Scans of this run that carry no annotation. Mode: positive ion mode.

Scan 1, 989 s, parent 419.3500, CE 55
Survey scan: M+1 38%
(251.0468;100)|(179.0850;86)|
(207.9465;60)|(57.0708;56)|
(196.2033;47)|(207.9704;46)|
(181.8964;46)|(149.0237;45)|
(95.9794;40)|(116.0844;39)

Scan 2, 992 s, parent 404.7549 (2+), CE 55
(147.1169;100)|(289.0687;76)|
(57.0707;57)|(365.0997;51)|
(295.0950;24)|(347.0896;22)|
(477.2268;21)|(366.1028;18)|
(91.0548;18)|(204.3611;17)|
(271.0590;17)|(290.0710;16)|
(421.1623;15)|(129.0184;15)|
(105.0703;14)|(119.0858;13)|
(148.1203;12)|(304.8696;12)|
(478.2295;9)|(307.0791;8)|
(312.0844;8)|(422.1656;8)

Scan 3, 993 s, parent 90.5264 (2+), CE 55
(115.9645;100)|(116.9722;34)|
(88.0049;33)|(113.9641;30)|
(117.9599;29)|(133.9751;27)|
(97.0101;23)|(156.9911;13)|
(118.9679;12)|(65.0394;12)|
(139.9881;10)|(131.9743;10)|
(99.5128;9)|(98.0078;9)|
(87.0046;9)|(89.0027;8)|
(57.9357;8)|(72.0815;7)|
(72.0452;7)|(100.5106;5)|
(154.9904;5)|(71.2500;5)

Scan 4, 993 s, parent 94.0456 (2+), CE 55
(71.0299;100)|(68.0503;55)|
(82.5378;54)|(67.0550;44)|
(54.0347;29)|(80.0351;26)|
(94.0456;23)|(123.9648;21)|
(121.9568;20)|(53.0394;16)|
(66.1059;16)|(74.3748;16)|
(156.9948;15)|(87.4465;15)|
(61.8970;15)|(69.1976;14)|
(58.6506;14)|(65.9544;14)|
(60.7210;14)|(56.6389;13)|
(71.4916;13)|(70.9957;13)

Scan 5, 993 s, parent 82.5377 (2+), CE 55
(56.0503;100)|(55.0551;3)|
(67.0424;2)|(71.0298;2)

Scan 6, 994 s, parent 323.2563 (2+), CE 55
(319.2331;100)|(133.0347;29)|
(57.0707;28)|(320.2359;22)|
(301.2226;20)|(71.0864;19)|
(81.0707;17)|(67.0550;12)|
(205.9228;12)|(304.8758;11)|
(69.0707;11)|(95.0860;10)|
(342.2503;9)|(627.7780;8)|
(179.0866;8)|(333.2488;8)|
(58.0660;7)|(65.7405;7)|
(74.2179;7)|(85.1019;7)|
(299.2077;7)|(63.2160;7)

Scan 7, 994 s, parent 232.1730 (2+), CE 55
(133.0348;100)|(103.0245;53)|
(156.0509;44)|(57.0708;37)|
(174.1276;35)|(60.9760;22)|
(336.9591;21)|(60.9635;21)|
(89.2079;20)|(294.8310;20)|
(84.5685;20)|(162.9787;20)|
(258.4869;20)|(59.4293;19)|
(63.3023;19)|(216.2135;19)|
(211.9346;19)|(71.3177;19)|
(314.8493;19)|(218.7673;18)|
(125.0495;18)|(71.0864;18)

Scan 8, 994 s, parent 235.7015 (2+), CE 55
(95.0861;100)|(55.0551;85)|
(81.0708;82)|(69.0706;74)|
(109.1012;61)|(67.0550;60)|
(93.0703;57)|(133.1017;56)|
(207.7046;51)|(57.0706;48)|
(71.3212;48)|(179.1073;48)|
(68.4675;45)|(105.2745;43)|
(98.5719;43)|(363.5905;41)|
(93.3554;40)|(143.7280;40)|
(469.3549;40)|(56.1145;39)|
(202.6575;39)|(181.3331;38)

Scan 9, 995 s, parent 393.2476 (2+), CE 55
(305.0463;100)|(147.1170;88)|
(287.0355;42)|(57.0707;38)|
(149.0235;26)|(306.0502;18)|
(150.0269;16)|(248.9834;14)|
(148.1204;13)|(475.1926;11)|
(102.9263;10)|(91.0549;10)|
(119.0860;10)|(328.0623;9)|
(230.9729;9)|(310.0519;9)|
(132.0937;9)|(311.0728;9)|
(105.0705;8)|(288.0396;8)|
(361.1082;7)|(568.2823;7)

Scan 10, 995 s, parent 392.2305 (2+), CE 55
(149.0235;100)|(305.0463;75)|
(147.1170;55)|(57.0707;33)|
(287.0356;30)|(150.0269;11)|
(248.9834;8)|(475.1926;7)|
(105.0702;7)|(311.0731;7)|
(567.2742;6)|(102.9261;5)|
(119.0858;5)|(419.1298;5)|
(306.0499;5)|(328.0620;5)|
(230.9731;5)|(361.1089;5)|
(91.0549;5)|(310.0514;4)|
(148.1204;4)|(288.0398;4)

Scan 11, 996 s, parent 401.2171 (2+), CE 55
(191.1432;100)|(147.1169;88)|
(208.0393;79)|(202.0748;72)|
(403.2033;72)|(57.0707;68)|
(248.0705;53)|(304.8660;46)|
(271.1093;37)|(459.2666;37)|
(291.0786;36)|(264.0292;27)|
(262.0500;27)|(230.0607;26)|
(328.0368;19)|(305.0472;16)|
(278.0811;16)|(460.2699;16)|
(324.6477;15)|(246.0910;14)|
(210.0349;13)|(116.9723;13)

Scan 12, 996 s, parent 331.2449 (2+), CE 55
(299.1896;100)|(317.2004;79)|
(56.9657;39)|(57.0707;34)|
(81.0706;31)|(179.0857;28)|
(71.0863;24)|(95.0861;24)|
(149.0124;23)|(281.1798;18)|
(69.0707;13)|(300.1931;12)|
(340.2168;12)|(318.2023;12)|
(109.1016;11)|(67.0551;10)|
(304.8730;10)|(322.2056;10)|
(131.0017;10)|(178.0779;9)|
(55.0551;9)|(93.0704;9)

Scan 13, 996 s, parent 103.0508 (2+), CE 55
(62.9299;100)|(74.0972;37)|
(59.0612;31)|(121.9666;25)|
(58.0660;24)|(204.3982;23)|
(100.0506;21)|(56.9656;16)|
(88.5426;10)|(100.0248;9)|
(183.0705;9)|(98.0604;8)|
(60.2316;8)|(65.7047;8)|
(65.7552;8)|(71.2560;8)|
(107.1469;8)|(93.9229;7)|
(106.8824;7)|(95.5952;7)|
(68.3970;7)|(74.2126;7)

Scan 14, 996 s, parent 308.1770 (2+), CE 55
(179.0858;100)|(178.0779;59)|
(340.2524;46)|(56.9656;12)|
(180.0892;11)|(358.2641;10)|
(123.0921;8)|(341.2564;7)|
(381.2799;5)|(340.2741;3)|
(342.2592;3)|(124.0957;3)|
(322.2425;3)|(125.0987;2)|
(556.5283;2)|(95.0499;2)|
(57.0708;2)

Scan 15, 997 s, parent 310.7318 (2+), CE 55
(179.0861;100)|(317.1998;94)|
(299.1896;89)|(69.0706;62)|
(57.0707;58)|(56.9656;54)|
(72.0451;53)|(178.0779;48)|
(95.0861;42)|(81.0706;36)|
(71.0863;35)|(55.0551;35)|
(83.0862;32)|(67.0550;26)|
(149.0126;22)|(77.0425;22)|
(180.0896;20)|(93.0373;20)|
(208.2914;19)|(304.8709;19)|
(322.2064;17)|(85.1018;17)

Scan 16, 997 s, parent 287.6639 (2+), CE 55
(179.0859;100)|(178.0779;60)|
(340.2524;22)|(56.9656;14)|
(203.1599;13)|(304.8661;11)|
(180.0890;11)|(284.1900;8)|
(203.1480;8)|(84.9604;5)|
(71.1880;5)|(358.2628;4)|
(71.2581;4)|(125.5058;4)|
(71.2352;4)|(322.2412;4)|
(71.2386;4)|(65.8002;4)|
(65.7781;4)|(74.2852;4)|
(68.3733;3)|(71.2067;3)

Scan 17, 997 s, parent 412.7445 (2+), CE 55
(305.0464;100)|(147.1170;92)|
(287.0359;47)|(567.2756;19)|
(475.1925;16)|(248.9837;13)|
(311.0722;12)|(306.0492;10)|
(91.0549;9)|(419.1302;9)|
(119.0859;9)|(310.0511;8)|
(230.9731;8)|(102.9261;8)|
(361.1096;7)|(148.1205;7)|
(105.0705;7)|(288.0394;6)|
(328.0626;6)|(549.2665;5)|
(323.0572;5)|(161.1326;5)

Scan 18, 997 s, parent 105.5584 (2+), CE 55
(64.9281;100)|(90.5315;32)|
(123.9646;27)|(103.0550;27)|
(79.0550;23)|(95.0497;23)|
(93.0371;13)|(208.4258;13)|
(99.5367;13)|(111.0448;12)|
(65.6558;11)|(68.3167;11)|
(64.3213;11)|(189.6986;11)|
(65.6651;11)|(57.3078;11)|
(68.3061;10)|(69.1215;10)|
(90.1357;10)|(133.3191;10)|
(191.5223;10)|(65.7653;10)

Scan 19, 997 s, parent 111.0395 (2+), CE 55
(88.0049;100)|(105.0037;78)|
(70.0659;72)|(96.5314;57)|
(100.0249;54)|(115.9643;52)|
(97.0100;50)|(86.9934;48)|
(209.0422;39)|(68.9831;34)|
(106.0047;33)|(84.9017;25)|
(68.3035;24)|(82.0145;24)|
(80.7017;24)|(128.0197;24)|
(71.1921;24)|(68.2824;23)|
(167.2988;23)|(69.9837;23)|
(102.0224;22)|(172.4558;22)

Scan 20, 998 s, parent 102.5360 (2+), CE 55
(56.9657;100)|(65.8663;77)|
(68.4727;74)|(74.0972;73)|
(68.5770;69)|(52.6930;59)|
(132.5429;58)|(84.6041;57)|
(154.7802;56)|(67.5107;54)|
(58.3723;53)|(67.1851;52)|
(151.9037;52)|(112.5375;51)|
(68.5142;50)|(122.4956;49)|
(55.3442;49)|(71.2714;47)|
(139.7171;47)|(65.8745;46)|
(69.6918;46)|(65.8685;46)

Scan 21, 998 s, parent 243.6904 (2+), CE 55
(211.6691;100)|(220.6745;91)|
(232.1827;58)|(202.6640;48)|
(56.9656;47)|(84.9604;34)|
(212.1710;29)|(223.1769;28)|
(57.0708;20)|(229.6798;16)|
(69.0708;13)|(221.1760;12)|
(143.5884;11)|(55.0550;11)|
(241.1879;10)|(232.6846;10)|
(191.9902;9)|(203.1658;9)|
(129.5729;8)|(67.0552;8)|
(217.6885;8)|(61.2182;7)

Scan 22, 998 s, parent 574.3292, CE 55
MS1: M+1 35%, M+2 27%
(179.0855;100)|(178.0781;32)|
(209.0908;23)|(253.7253;17)|
(212.0669;17)|(532.0138;17)|
(298.0508;16)|(241.9554;16)|
(95.0860;16)|(521.9364;15)|
(233.1378;15)|(109.1445;15)|
(110.0534;15)

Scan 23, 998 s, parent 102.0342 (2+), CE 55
(59.0611;100)|(65.7941;82)|
(77.6176;66)|(128.2266;65)|
(77.5690;61)|(71.3640;61)|
(105.2984;60)|(88.6355;59)|
(185.7770;57)|(175.1236;57)|
(53.0396;56)|(65.8623;56)|
(63.3726;53)|(73.6214;52)|
(74.4777;50)|(80.8284;49)|
(75.2282;48)

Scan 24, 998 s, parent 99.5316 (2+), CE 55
(58.0296;100)|(69.0342;67)|
(82.0658;21)|(149.4241;13)|
(57.9357;13)|(68.6634;13)|
(65.9587;12)|(80.1168;11)|
(68.6774;11)|(81.2248;11)|
(77.7704;11)|(102.1373;11)|
(122.9371;10)|(71.3949;10)|
(89.4854;10)|(70.3568;10)|
(133.8375;10)|(74.4587;10)|
(170.1745;10)|(56.0504;10)|
(160.7711;10)|(198.0641;10)

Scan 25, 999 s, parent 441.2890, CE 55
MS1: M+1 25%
(134.9967;100)|(116.9863;89)|
(98.9759;59)|(84.9604;56)|
(158.0126;29)|(102.9709;18)|
(56.9656;17)|(140.0021;15)|
(205.1647;13)|(289.0683;11)|
(304.8725;10)|(153.0070;9)|
(57.0707;7)|(120.9811;6)|
(179.0856;6)|(147.1168;5)|
(305.0461;5)|(84.0212;5)|
(69.0706;5)|(125.9865;4)|
(175.0456;4)|(160.0166;4)

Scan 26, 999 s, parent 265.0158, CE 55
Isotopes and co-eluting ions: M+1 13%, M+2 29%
(190.9890;100)|(218.9838;89)|
(162.9940;60)|(219.1745;43)|
(134.9993;37)|(56.9657;31)|
(203.1434;24)|(178.0783;22)|
(179.0855;22)|(84.9604;20)|
(153.0096;19)|(242.0006;19)|
(232.1824;17)|(69.0707;11)|
(172.9787;11)|(191.9901;11)|
(55.0552;10)|(81.0707;10)|
(144.9835;10)|(95.0861;9)|
(220.1778;9)|(200.9728;9)

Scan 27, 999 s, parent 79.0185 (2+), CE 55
(56.9657;100)|(76.5160;35)|
(67.5107;32)|(68.3911;28)|
(74.5902;27)|(68.3142;26)|
(84.4025;25)|(80.7128;24)|
(64.4620;24)|(77.3120;24)|
(77.4649;24)|(79.0219;23)|
(50.8649;23)|(60.9229;23)|
(113.0582;22)|(90.1683;21)|
(71.1476;21)|(126.0563;20)|
(74.1820;20)|(50.9710;20)|
(58.4697;18)|(53.1358;18)

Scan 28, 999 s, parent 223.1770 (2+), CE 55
(190.9889;100)|(162.9940;65)|
(220.6745;56)|(56.9656;54)|
(218.9837;46)|(225.0431;44)|
(134.9991;40)|(211.6695;40)|
(223.1766;28)|(202.6645;23)|
(69.0707;19)|(194.9445;18)|
(232.1826;17)|(93.0705;16)|
(55.0551;16)|(176.9339;16)|
(57.0708;16)|(214.0049;15)|
(153.0096;15)|(84.9604;13)|
(227.0229;13)|(221.1761;12)

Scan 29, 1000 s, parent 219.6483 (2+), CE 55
(56.9656;100)|(192.0336;91)|
(179.0858;82)|(149.0123;75)|
(203.1433;72)|(178.0782;52)|
(304.8774;39)|(174.0245;39)|
(57.0707;34)|(84.9603;30)|
(81.0706;25)|(131.0019;24)|
(210.0444;23)|(197.0409;22)|
(180.9317;22)|(121.1016;19)|
(167.0231;17)|(95.0862;17)|
(172.0283;16)|(98.9760;15)|
(204.1470;15)|(198.9418;14)

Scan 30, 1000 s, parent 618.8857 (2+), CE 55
(179.0858;100)|(178.0779;57)|
(340.2523;21)|(305.0464;14)|
(180.0890;12)|(358.2635;4)|
(341.2567;4)|(204.6336;4)|
(1002.6978;4)|(287.0362;3)|
(567.2772;3)|(984.6980;3)|
(1003.6995;3)|(304.8598;3)|
(475.1924;3)|(273.0437;3)|
(381.2793;3)|(204.6450;2)|
(304.8793;2)|(943.4238;2)

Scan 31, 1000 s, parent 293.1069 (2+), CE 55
(179.0859;100)|(178.0779;69)|
(203.0705;34)|(56.9656;13)|
(180.0891;12)|(221.0813;12)|
(183.0443;11)|(229.0496;9)|
(226.0866;6)|(185.0604;6)|
(273.0439;5)|(241.0540;5)|
(84.9604;5)|(304.8672;4)|
(81.0707;3)|(204.7020;3)|
(204.6907;3)|(201.0550;3)|
(247.0605;3)

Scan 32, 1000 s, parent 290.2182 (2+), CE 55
(56.9656;100)|(179.0862;81)|
(299.1891;80)|(238.9383;57)|
(149.0488;54)|(193.0749;47)|
(95.0861;45)|(178.0781;43)|
(256.9483;38)|(57.0708;37)|
(208.7942;32)|(81.0706;31)|
(71.0862;31)|(84.9603;29)|
(180.0894;28)|(317.2008;26)|
(69.0708;25)|(175.0646;25)|
(304.8755;25)|(84.0815;24)|
(202.1080;23)|(145.0501;21)

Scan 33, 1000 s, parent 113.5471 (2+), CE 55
(72.9379;100)|(90.9483;49)|
(71.9527;43)|(71.9410;38)|
(79.0549;30)|(96.0814;26)|
(206.6164;24)|(69.0706;18)|
(72.0815;16)|(68.0503;11)|
(56.9656;11)|(65.8184;11)|
(70.0658;10)|(77.5376;10)|
(91.0582;10)|(68.4603;10)|
(50.3229;9)|(120.6901;9)|
(111.8239;9)|(164.2298;9)|
(56.0502;9)|(206.6066;9)

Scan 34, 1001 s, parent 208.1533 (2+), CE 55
(117.9599;100)|(56.9656;51)|
(181.0648;45)|(84.9603;32)|
(158.0663;29)|(135.9702;28)|
(196.6457;28)|(118.9677;28)|
(186.0614;22)|(67.0551;20)|
(115.9644;16)|(153.0701;16)|
(81.0706;15)|(187.6406;15)|
(176.0773;14)|(205.6511;13)|
(102.9707;13)|(158.9858;12)|
(55.0551;12)|(69.0707;11)|
(95.0861;10)|(217.1595;10)

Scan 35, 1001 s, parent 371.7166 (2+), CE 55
(305.0464;100)|(147.1169;63)|
(57.0707;47)|(287.0357;45)|
(84.9603;30)|(179.0859;23)|
(176.9386;21)|(56.9656;20)|
(204.9335;19)|(304.8748;16)|
(204.4363;16)|(232.9284;13)|
(158.9281;12)|(178.0780;12)|
(81.0705;10)|(91.0549;10)|
(323.0572;10)|(102.9260;10)|
(71.0862;9)|(91.0579;9)|
(248.9834;9)|(306.0502;9)

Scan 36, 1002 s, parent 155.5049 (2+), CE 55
(72.9379;100)|(113.9641;82)|
(90.9483;51)|(131.9745;35)|
(56.9656;23)|(114.1029;18)|
(120.5027;11)|(98.0718;11)|
(73.0768;11)|(72.0815;9)|
(112.0873;9)|(133.0347;8)|
(131.9969;7)|(108.9586;7)|
(146.0662;7)|(150.0077;5)|
(103.0246;5)|(208.6020;4)|
(71.9526;4)|(84.9604;4)|
(55.0551;4)|(70.0659;4)

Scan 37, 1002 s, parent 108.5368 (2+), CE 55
(93.0579;100)|(67.0550;94)|
(68.0503;45)|(71.3512;35)|
(61.0029;33)|(80.0502;33)|
(88.1654;32)|(68.5457;32)|
(60.9866;31)|(79.0547;31)|
(92.0501;29)|(58.7645;28)|
(56.6470;28)|(56.6528;28)|
(128.6233;27)|(104.1745;26)|
(114.5350;26)|(103.7012;25)|
(51.4748;24)

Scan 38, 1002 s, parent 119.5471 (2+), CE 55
(91.0548;100)|(60.0771;27)|
(207.1014;23)|(84.9604;21)|
(78.9312;16)|(59.0694;16)|
(68.4253;14)|(71.2739;12)|
(167.2354;11)|(136.1987;11)|
(77.4144;11)|(135.1204;11)|
(68.9495;11)|(65.8618;10)|
(127.1388;10)|(154.1538;10)|
(75.2712;10)|(71.2607;10)|
(136.5684;10)|(58.0660;10)|
(153.6855;10)|(59.0739;10)

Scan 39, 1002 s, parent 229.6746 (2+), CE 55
(56.9656;100)|(84.9604;99)|
(206.6588;81)|(197.6537;65)|
(196.6455;62)|(304.8652;46)|
(188.6483;43)|(132.9288;42)|
(179.0858;41)|(190.9541;39)|
(176.9383;39)|(116.9861;37)|
(98.9758;36)|(55.0551;36)|
(134.9968;30)|(207.1604;29)|
(207.6667;29)|(178.9346;29)|
(102.9708;27)|(208.1536;27)|
(209.1618;26)|(218.1665;24)

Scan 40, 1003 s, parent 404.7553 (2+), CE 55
(147.1169;100)|(289.0688;62)|
(57.0707;53)|(365.1003;48)|
(295.0945;23)|(347.0891;23)|
(477.2255;22)|(421.1629;16)|
(290.0708;15)|(91.0548;13)|
(366.1024;12)|(271.0579;11)|
(119.0859;11)|(105.0704;9)|
(148.1205;8)|(309.0371;8)|
(312.0841;8)|(132.0933;7)|
(478.2275;7)|(179.0860;7)|
(203.9250;7)|(84.9604;7)

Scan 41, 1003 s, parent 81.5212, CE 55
(56.9656;100)|(71.0298;8)|
(79.0185;6)|(70.0134;2)

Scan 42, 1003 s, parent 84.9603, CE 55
(84.9604;100)|(56.9656;90)|
(71.9526;26)

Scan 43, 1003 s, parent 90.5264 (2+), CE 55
(69.1318;100)|(130.3886;96)|
(115.9644;93)|(71.0774;92)|
(68.6128;91)|(174.3091;90)|
(71.5043;90)|(77.6860;88)|
(71.4978;87)|(179.4008;86)|
(76.4977;86)|(57.1658;81)

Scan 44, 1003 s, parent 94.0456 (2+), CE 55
(71.0299;100)|(80.0351;36)|
(72.0286;18)|(82.5378;15)|
(68.8435;12)|(71.6832;12)|
(130.9586;11)|(88.8645;11)|
(59.6832;10)|(74.3898;10)|
(60.6216;10)|(54.0117;10)|
(72.3446;10)|(102.1042;10)|
(53.0197;10)|(117.6027;10)|
(66.1696;9)|(59.3729;9)|
(74.7020;9)|(50.6564;9)

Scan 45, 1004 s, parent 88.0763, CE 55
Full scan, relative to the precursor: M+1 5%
(88.0763;100)|(60.9585;2)|
(70.0659;2)|(56.9500;1)

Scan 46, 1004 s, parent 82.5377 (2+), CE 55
(56.9656;100)|(67.5106;20)|
(76.5158;11)|(71.0298;10)|
(56.0503;7)|(58.5054;6)|
(66.1783;4)|(60.9584;4)|
(71.5952;3)|(77.8243;3)|
(100.0250;3)|(58.0616;3)|
(106.6357;3)|(61.0329;3)|
(68.7903;3)|(68.8316;3)|
(68.7667;3)|(66.1474;3)|
(71.6106;3)|(125.7075;3)|
(68.6911;2)|(71.6388;2)

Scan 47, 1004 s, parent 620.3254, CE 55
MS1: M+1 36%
(273.0436;100)|(84.9604;89)|
(241.0538;83)|(179.0863;59)|
(178.0779;51)|(56.9656;41)|
(255.0334;30)|(253.0537;24)|
(366.2319;23)|(259.0645;22)|
(291.0542;21)|(102.9708;20)|
(384.2418;20)|(271.0641;16)|
(281.0486;16)|(180.0894;16)|
(296.0595;13)|(264.0700;12)|
(271.0276;10)|(223.0431;10)|
(305.0461;10)|(232.9282;9)

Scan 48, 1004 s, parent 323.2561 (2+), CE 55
(319.2333;100)|(179.0858;61)|
(84.9604;45)|(56.9656;41)|
(57.0707;33)|(178.0779;32)|
(320.2352;24)|(133.0349;24)|
(301.2226;22)|(202.9626;21)|
(81.0707;19)|(95.0862;15)|
(342.2489;14)|(67.0550;14)|
(71.0862;11)|(341.2365;11)|
(119.0192;11)|(304.8636;11)|
(299.2076;10)|(69.0706;10)|
(55.0551;10)|(102.9707;8)

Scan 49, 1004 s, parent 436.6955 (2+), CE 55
(147.1170;100)|(388.9988;39)|
(84.9604;31)|(179.0857;26)|
(417.0673;24)|(116.9864;19)|
(176.9387;17)|(445.0618;16)|
(119.0857;15)|(178.0777;14)|
(661.2130;14)|(134.9968;14)|
(305.0470;13)|(105.0704;13)|
(232.9281;13)|(158.9281;12)|
(132.0932;11)|(208.2120;10)|
(98.9760;9)|(91.0549;9)|
(332.9377;9)|(361.0038;8)

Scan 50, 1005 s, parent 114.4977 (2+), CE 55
(72.9379;100)|(90.9483;26)|
(203.3273;24)|(96.0814;12)|
(69.0707;11)|(79.0550;10)|
(56.9657;8)|(77.5080;5)|
(74.3112;5)|(142.1797;5)|
(65.8535;5)|(196.1266;5)|
(74.3977;5)|(80.9664;5)|
(82.1745;5)|(74.3440;5)|
(143.3094;4)|(92.0005;4)|
(67.5026;4)|(71.1871;4)|
(61.0301;4)|(88.4344;4)

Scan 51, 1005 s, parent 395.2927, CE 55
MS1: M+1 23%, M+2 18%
(116.9863;100)|(134.9967;95)|
(98.9759;72)|(56.9656;27)|
(158.0126;23)|(84.9603;21)|
(140.0021;16)|(153.0070;12)|
(147.1166;10)|(57.0707;7)|
(176.9383;7)|(309.0396;7)|
(158.9278;7)|(282.8784;7)|
(304.8738;5)|(300.8897;5)|
(317.1994;5)|(202.1074;5)|
(299.1888;5)|(130.9331;4)|
(356.8792;4)|(310.0407;4)

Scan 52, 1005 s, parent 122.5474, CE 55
(100.0249;100)|(80.9322;65)|
(118.0352;65)|(72.9378;26)|
(82.0145;16)|(95.0498;14)|
(98.9421;14)|(61.0753;13)|
(66.0041;12)|(102.0057;12)

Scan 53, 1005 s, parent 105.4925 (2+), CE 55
(64.9281;100)|(90.5314;75)|
(99.5366;44)|(84.9603;38)|
(202.2610;31)|(91.4819;29)|
(82.4768;23)|(56.9656;21)|
(63.9294;16)|(102.0392;15)|
(123.9647;14)|(100.4872;13)|
(81.5263;12)|(102.9899;12)|
(95.0498;11)|(102.9706;10)|
(62.9299;6)|(79.0551;6)|
(111.0446;6)|(65.9866;5)|
(74.4583;5)|(114.4978;5)

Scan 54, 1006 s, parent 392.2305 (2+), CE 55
(305.0463;100)|(147.1170;79)|
(287.0358;44)|(57.0707;41)|
(475.1921;13)|(311.0722;13)|
(149.0235;12)|(230.9733;11)|
(567.2761;11)|(248.9835;10)|
(102.9263;9)|(306.0500;9)|
(419.1301;9)|(91.0548;8)|
(105.0704;8)|(148.1205;8)|
(323.0576;6)|(288.0394;6)|
(361.1081;6)|(493.2010;5)|
(568.2794;5)|(132.0937;5)

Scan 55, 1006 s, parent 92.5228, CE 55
(52.0191;100)|(91.0018;81)|
(80.9320;43)|(66.0121;26)|
(68.8920;21)

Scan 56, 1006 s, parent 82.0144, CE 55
(56.9656;100)|(56.0503;5)|
(79.0186;5)|(65.8811;3)|
(71.0299;2)|(65.9658;2)|
(65.9761;2)|(54.0622;2)

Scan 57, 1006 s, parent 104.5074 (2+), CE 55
(62.9298;100)|(121.9664;21)|
(90.5313;18)|(99.5365;12)|
(63.9294;11)|(91.4821;6)|
(112.7478;5)|(144.9824;4)|
(129.6136;4)|(115.3659;4)|
(71.5116;4)|(68.5277;4)|
(102.0395;4)|(54.5799;4)|
(181.7121;4)|(66.0090;4)|
(67.3712;4)|(115.5571;4)|
(117.5834;3)

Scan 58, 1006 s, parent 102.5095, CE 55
(51.0635;100)|(66.0121;99)|
(61.0603;94)|(63.9824;92)|
(97.0080;89)

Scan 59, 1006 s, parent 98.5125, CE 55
(56.9656;100)

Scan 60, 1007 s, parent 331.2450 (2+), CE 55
(299.1896;100)|(317.2001;88)|
(56.9656;51)|(179.0860;47)|
(57.0707;35)|(149.0123;29)|
(71.0863;22)|(95.0862;21)|
(81.0706;21)|(178.0779;20)|
(322.2054;16)|(180.0895;15)|
(67.0550;14)|(84.9603;14)|
(340.2165;14)|(281.1796;13)|
(300.1927;12)|(318.2026;12)|
(69.0706;10)|(85.1018;10)|
(109.1016;9)|(313.2048;9)

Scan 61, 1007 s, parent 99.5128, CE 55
(58.0296;100)|(69.0343;68)|
(82.0658;45)|(56.9654;39)|
(56.9084;30)

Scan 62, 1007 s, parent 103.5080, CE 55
(62.9299;100)|(66.0803;11)|
(60.0797;9)|(71.0336;8)

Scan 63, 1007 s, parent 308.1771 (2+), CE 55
(179.0859;100)|(178.0779;50)|
(340.2525;50)|(56.9656;13)|
(180.0891;11)|(341.2557;10)|
(358.2635;8)|(342.2588;3)|
(381.2785;3)|(322.2416;3)|
(204.3488;2)

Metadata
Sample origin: Bacteroides thetaiotaomicron
Acquired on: Thermo Q-Exactive HF
Method: Fmoc-derivatization-LC-HRMS
Strain: ATCC 29148
Time: 24 h
Material: microbial cells
Treatment: 13C-labelled inulin tracer
Study: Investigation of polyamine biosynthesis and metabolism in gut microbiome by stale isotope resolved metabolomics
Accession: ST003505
